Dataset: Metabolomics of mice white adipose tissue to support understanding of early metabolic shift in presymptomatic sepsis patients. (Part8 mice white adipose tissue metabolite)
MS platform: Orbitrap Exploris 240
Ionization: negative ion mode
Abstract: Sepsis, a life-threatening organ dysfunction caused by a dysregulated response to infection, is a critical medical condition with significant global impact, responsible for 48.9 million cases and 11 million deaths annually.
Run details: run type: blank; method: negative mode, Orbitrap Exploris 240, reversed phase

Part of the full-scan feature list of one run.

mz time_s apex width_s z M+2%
193.839 813 2.9e4 6 - -
266.896 813 4.2e4 34 - -
522.777 813 3.2e4 11 - -
214.880 813 3.2e4 14 - -
641.777 813 2.6e4 4 - -
136.872 814 3.7e4 14 - -
166.920 814 2.8e4 10 - -
130.939 814 2.8e4 9 - -
495.791 814 2.8e4 24 - -
530.868 815 5.6e4 7 - -
579.812 815 3.7e4 16 - -
669.749 815 3.6e4 14 - -
598.854 815 3.4e4 10 - -
343.893 815 2.6e4 11 - -
464.803 815 4.5e4 45 - -
372.901 815 4.0e4 44 - -
284.878 815 3.5e4 12 - -
556.720 815 3.3e4 12 - -
191.946 815 3.0e4 17 - -
172.893 815 3.0e4 7 - -
602.765 815 2.8e4 14 - -
793.691 816 5.4e4 45 - -
204.974 816 3.6e4 31 - -
611.717 816 3.4e4 6 - -
193.997 817 3.5e4 28 - -
404.954 817 3.3e4 12 - -
256.868 817 3.1e4 9 - -
238.858 817 3.0e4 9 - -
340.203 817 2.9e4 12 - -
432.182 817 2.8e4 7 - -
860.678 817 2.7e4 3 - -
191.937 817 2.6e4 6 - -
550.800 817 4.2e4 9 - -
154.974 817 3.9e4 45 - -
339.858 817 3.0e4 7 - -
212.921 818 6.4e4 28 - -
426.103 818 3.9e4 19 - -
246.908 818 3.3e4 15 - -
556.792 818 2.6e4 6 - -
541.824 819 5.0e4 16 - -
